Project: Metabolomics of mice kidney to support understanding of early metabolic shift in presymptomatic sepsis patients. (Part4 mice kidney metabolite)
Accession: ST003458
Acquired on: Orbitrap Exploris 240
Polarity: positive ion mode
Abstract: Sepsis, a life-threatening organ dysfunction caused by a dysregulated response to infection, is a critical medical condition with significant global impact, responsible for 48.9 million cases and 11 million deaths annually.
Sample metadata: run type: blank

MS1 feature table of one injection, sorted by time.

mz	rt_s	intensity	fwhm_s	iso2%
387.274	579	2.4e5	5	-
593.944	579	1.9e5	17	-
320.243	579	1.9e5	5	-
267.195	579	9.2e4	10	-
654.333	579	8.0e4	8	-
375.290	579	4.1e5	4	-
259.238	579	2.0e5	3	-
298.347	579	1.3e5	5	-
397.304	580	3.2e5	4	-
557.414	580	1.4e5	13	-
244.191	580	8.0e4	5	-
125.032	580	7.7e4	9	-
325.178	580	2.4e5	7	-
496.306	580	2.3e5	10	-
227.164	580	2.3e5	9	-
139.112	580	2.2e5	7	-
199.133	580	1.8e5	4	-
121.101	580	1.1e5	16	-
120.102	580	8.8e4	15	-
585.362	581	2.1e5	9	-
301.216	581	1.2e5	3	-
540.332	582	3.1e5	11	-
593.443	582	2.8e5	17	-
441.330	582	1.3e5	3	-
557.915	582	1.0e5	5	-
609.882	582	7.7e4	10	-
497.310	583	1.0e5	7	-
237.221	583	9.9e4	10	-
521.773	583	8.2e4	7	-
291.195	583	7.1e4	27	-
653.407	583	8.0e4	7	-
584.358	584	5.1e5	10	-
372.347	584	3.8e5	4	-
177.112	584	2.2e5	4	-
541.336	584	1.4e5	9	-
587.868	584	9.2e4	20	-
89.085	584	9.0e4	25	-
491.309	584	8.4e4	32	-
109.065	584	7.8e4	7	-
394.330	584	2.2e5	3	-
364.834	584	9.7e4	86	-
137.096	584	8.5e4	41	-
255.158	584	7.7e4	4	-
98.079	584	7.0e4	6	-
444.362	585	3.2e5	4	-
259.238	585	1.7e5	3	-
397.272	585	8.6e4	48	-
440.869	585	7.7e4	20	-
89.071	585	7.6e4	16	-
193.143	585	7.4e4	5	-
354.270	586	9.6e4	59	-
221.117	586	9.0e4	155	-
127.075	586	6.4e4	5	-
343.296	586	2.0e5	10	-
479.371	586	7.0e4	6	-
281.912	587	7.3e4	15	-
315.253	587	6.9e4	4	-
406.121	588	2.8e5	3	-
267.194	588	1.5e5	6	-
219.174	588	9.9e4	88	-
434.852	588	7.6e4	8	-
227.201	588	2.7e5	5	-
535.401	588	1.2e5	13	-
385.137	588	8.3e4	4	-
153.127	588	6.5e4	4	-
209.190	589	1.4e5	30	-
113.096	589	6.1e4	28	-
339.214	590	9.1e4	3	-
244.227	590	8.9e4	6	-
572.432	590	7.6e4	6	-
313.178	590	7.5e4	41	-
111.080	590	7.4e4	8	-
299.222	590	1.3e5	3	-
467.875	590	7.8e4	5	-
249.206	590	6.6e4	15	-
383.141	591	1.9e5	4	-
347.126	591	8.0e4	9	-
134.959	591	7.7e4	7	-
287.269	591	7.6e4	6	-
131.070	591	7.3e4	4	-
564.360	591	6.1e4	7	-
282.204	591	6.1e4	6	-
240.232	592	1.1e5	5	-
600.698	592	7.4e4	13	-
244.191	592	7.2e4	13	-
136.990	592	6.5e4	7	-
301.238	592	1.5e5	4	-
129.055	592	8.3e4	14	-
535.335	592	6.3e4	5	-
503.822	593	3.3e5	3	-
571.429	593	2.6e5	22	-
507.793	593	2.1e5	3	-
470.812	593	1.7e5	11	-
471.796	593	1.6e5	18	-
521.773	593	1.3e5	13	-
84.044	593	9.8e4	45	-
225.148	593	9.4e4	40	-
300.290	593	7.0e4	6	-
163.075	594	8.0e4	11	-
125.032	594	7.8e4	6	-
